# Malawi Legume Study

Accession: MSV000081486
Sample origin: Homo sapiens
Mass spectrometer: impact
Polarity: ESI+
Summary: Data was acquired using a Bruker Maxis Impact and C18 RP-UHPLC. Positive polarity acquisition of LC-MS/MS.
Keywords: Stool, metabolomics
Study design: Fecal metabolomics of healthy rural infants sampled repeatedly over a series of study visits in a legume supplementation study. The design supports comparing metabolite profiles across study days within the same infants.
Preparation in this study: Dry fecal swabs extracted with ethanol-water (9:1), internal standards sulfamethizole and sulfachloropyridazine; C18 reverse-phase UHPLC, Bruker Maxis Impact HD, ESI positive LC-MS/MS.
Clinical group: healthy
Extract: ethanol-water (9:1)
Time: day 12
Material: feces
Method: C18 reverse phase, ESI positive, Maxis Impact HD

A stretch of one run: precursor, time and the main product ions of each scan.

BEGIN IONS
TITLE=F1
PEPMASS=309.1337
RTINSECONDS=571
80.947 9
107.973 4
118.975 8
172.971 5
184.887 4
197.058 5
212.129 4
240.895 4
241.061 6
247.201 4
263.949 4
268.993 6
294.035 4
307.085 6
307.135 5
307.191 15
309.131 100
END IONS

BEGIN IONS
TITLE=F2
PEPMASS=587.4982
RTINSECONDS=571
81.066 8
90.978 7
158.965 22
216.922 7
217.084 6
226.955 38
248.860 6
284.814 13
286.839 7
352.887 11
354.912 11
416.951 7
516.800 8
579.861 8
584.095 8
584.293 7
584.396 16
584.466 11
584.765 9
585.075 12
585.506 8
587.502 100
END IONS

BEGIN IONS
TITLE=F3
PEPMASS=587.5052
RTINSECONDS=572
80.947 32
90.975 26
118.953 12
148.936 15
162.986 12
190.035 12
200.949 18
216.920 24
226.949 28
235.972 13
267.071 18
310.958 12
344.171 12
352.900 28
385.244 12
397.168 14
494.892 15
498.953 12
520.067 13
544.995 15
584.402 18
587.503 100
END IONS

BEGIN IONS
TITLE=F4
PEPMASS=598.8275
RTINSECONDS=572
90.977 24
158.967 12
190.926 12
200.949 18
204.069 8
226.952 100
227.059 11
243.099 7
260.117 8
270.868 8
278.111 8
294.928 10
324.902 7
362.921 29
391.914 7
427.997 8
430.911 20
504.690 8
558.970 9
596.390 24
596.588 18
597.049 8
END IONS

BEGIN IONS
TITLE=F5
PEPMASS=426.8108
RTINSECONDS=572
90.977 100
108.986 7
120.988 7
138.111 6
165.088 6
185.874 6
185.887 6
190.864 6
190.905 25
205.190 6
226.951 28
233.038 5
240.272 6
243.278 6
253.926 6
310.299 7
359.025 7
369.199 6
378.818 8
385.232 6
425.225 7
425.287 12
END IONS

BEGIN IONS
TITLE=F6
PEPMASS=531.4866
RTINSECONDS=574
90.976 19
158.963 19
226.897 5
226.951 100
227.960 3
231.039 4
271.022 3
362.932 8
367.654 3
394.842 4
400.982 5
495.019 3
511.553 4
531.487 45
END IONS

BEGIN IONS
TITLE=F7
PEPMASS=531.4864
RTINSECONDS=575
90.976 11
158.965 21
197.073 2
226.913 3
226.951 75
227.956 9
252.855 2
257.127 3
271.054 2
292.934 3
310.984 3
315.288 3
326.893 4
327.958 2
394.170 2
415.038 2
487.901 3
496.833 3
529.267 5
531.488 100
END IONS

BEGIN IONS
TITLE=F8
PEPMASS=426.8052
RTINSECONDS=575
90.977 100
125.093 9
132.990 8
150.980 6
156.996 9
158.962 6
188.905 11
190.906 23
190.969 8
191.052 7
216.921 7
226.953 24
295.156 7
319.228 8
323.200 7
330.881 8
358.953 10
371.145 7
378.956 8
387.981 10
408.201 8
425.226 8
END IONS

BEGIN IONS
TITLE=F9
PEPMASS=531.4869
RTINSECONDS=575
90.977 16
158.965 18
176.976 2
184.892 2
190.910 2
226.894 2
226.950 60
227.952 3
228.952 3
294.944 2
334.923 3
362.923 3
405.306 2
468.273 2
529.371 2
531.485 100
END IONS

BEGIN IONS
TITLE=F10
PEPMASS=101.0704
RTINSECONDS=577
100.074 18
100.108 8
101.071 100
END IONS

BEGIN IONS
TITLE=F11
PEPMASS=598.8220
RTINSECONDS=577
90.977 10
107.957 7
158.962 33
160.966 7
184.890 11
190.975 6
191.903 6
223.093 6
226.951 100
227.960 7
294.939 10
326.905 7
350.820 8
362.928 40
416.977 7
427.819 9
430.868 8
430.913 19
504.923 10
531.472 9
549.490 6
596.595 8
END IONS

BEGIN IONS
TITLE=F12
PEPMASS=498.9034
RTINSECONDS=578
81.067 10
90.977 39
107.970 6
133.975 8
158.965 49
184.892 12
226.952 100
228.948 8
267.130 13
284.908 8
310.846 7
317.847 6
318.864 12
320.865 8
326.879 9
330.874 6
333.842 7
362.932 14
383.154 7
390.155 7
496.570 7
497.301 10
END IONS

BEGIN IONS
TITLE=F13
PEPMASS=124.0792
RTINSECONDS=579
83.060 100
85.076 59
116.967 52
END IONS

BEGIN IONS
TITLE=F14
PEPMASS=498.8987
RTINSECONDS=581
90.977 30
158.940 7
158.966 41
180.912 8
226.950 100
227.950 7
242.998 7
250.879 6
294.941 12
316.862 11
320.823 6
329.096 7
352.796 8
360.965 6
362.924 12
363.871 6
429.211 9
437.967 9
456.880 9
457.001 6
496.342 15
497.338 10
END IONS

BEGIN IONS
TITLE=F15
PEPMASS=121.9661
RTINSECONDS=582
120.671 7
121.051 4
121.966 100
122.096 17
END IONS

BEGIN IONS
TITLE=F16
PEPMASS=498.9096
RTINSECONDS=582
87.978 5
90.977 36
115.964 5
137.127 5
158.966 22
160.965 5
174.032 5
177.059 7
190.905 10
205.995 6
207.960 6
212.976 6
226.952 100
294.934 8
302.002 5
320.854 6
327.885 6
357.885 5
362.923 11
431.210 5
456.910 6
496.336 5
END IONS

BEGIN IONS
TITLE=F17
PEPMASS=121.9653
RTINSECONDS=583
120.967 10
121.098 12
121.966 100
122.073 14
122.096 26
END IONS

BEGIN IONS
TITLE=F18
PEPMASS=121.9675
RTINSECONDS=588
103.954 3
121.965 100
END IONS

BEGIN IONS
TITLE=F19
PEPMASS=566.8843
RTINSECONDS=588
90.977 13
158.962 34
184.868 8
195.976 8
209.077 9
226.950 100
264.266 42
264.293 10
265.272 12
276.929 10
281.297 9
282.273 14
294.935 10
310.316 13
312.828 8
360.852 9
362.681 8
362.925 40
387.010 8
430.912 12
526.994 9
546.527 19
END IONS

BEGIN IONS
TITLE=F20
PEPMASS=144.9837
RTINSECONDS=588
121.966 100
123.965 6
131.961 13
144.982 23
END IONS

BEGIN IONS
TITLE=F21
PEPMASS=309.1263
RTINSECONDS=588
109.102 71
140.971 61
158.965 86
173.021 61
209.191 68
233.081 61
237.113 93
238.067 64
242.859 86
242.928 79
243.001 89
247.165 79
262.988 100
264.884 61
307.191 64
307.205 75
END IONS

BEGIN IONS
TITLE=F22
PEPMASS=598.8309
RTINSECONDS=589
87.975 5
90.978 21
158.964 42
164.039 4
184.886 9
226.953 100
227.956 11
244.962 5
261.987 5
291.979 5
294.942 15
295.934 5
362.925 37
363.933 9
364.933 11
392.935 5
395.068 6
431.915 8
462.886 6
529.497 5
594.000 5
596.602 6
END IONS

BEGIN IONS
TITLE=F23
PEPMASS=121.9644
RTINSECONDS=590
80.945 4
121.965 100
END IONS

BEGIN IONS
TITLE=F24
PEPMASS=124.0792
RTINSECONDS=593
78.035 100
83.062 80
115.951 67
116.036 93
116.975 67
END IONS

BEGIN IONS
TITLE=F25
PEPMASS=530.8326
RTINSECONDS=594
90.977 18
135.002 4
158.964 28
218.922 3
226.881 7
226.919 7
226.953 100
279.967 3
334.982 4
362.923 15
425.206 3
466.836 4
END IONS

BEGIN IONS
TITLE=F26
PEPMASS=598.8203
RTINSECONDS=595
80.948 5
90.978 30
158.965 20
163.027 7
200.951 7
226.952 100
227.956 5
240.266 7
279.150 5
294.941 17
321.147 5
326.002 6
362.928 29
365.062 5
416.223 5
430.911 13
503.951 5
595.197 9
595.269 5
595.504 7
596.390 8
596.602 11
END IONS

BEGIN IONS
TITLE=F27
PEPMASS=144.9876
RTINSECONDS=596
121.966 100
123.963 4
131.963 11
END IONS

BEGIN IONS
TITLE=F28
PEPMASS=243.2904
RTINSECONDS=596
90.978 42
107.966 100
174.002 38
174.948 21
184.892 27
198.956 28
201.112 20
END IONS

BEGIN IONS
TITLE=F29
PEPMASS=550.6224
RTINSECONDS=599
158.966 1
214.985 1
216.927 3
218.918 5
226.952 5
243.951 2
255.086 2
276.037 2
298.347 12
299.350 4
325.165 2
349.210 2
386.901 2
391.863 2
411.910 1
413.220 2
502.820 2
509.947 2
531.365 2
533.398 2
547.360 3
550.630 100
END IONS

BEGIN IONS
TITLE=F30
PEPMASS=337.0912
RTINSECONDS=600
90.957 27
97.101 26
120.931 27
135.004 100
148.986 30
200.847 30
200.977 26
270.120 35
270.978 29
294.960 30
296.003 23
335.185 44
335.258 36
END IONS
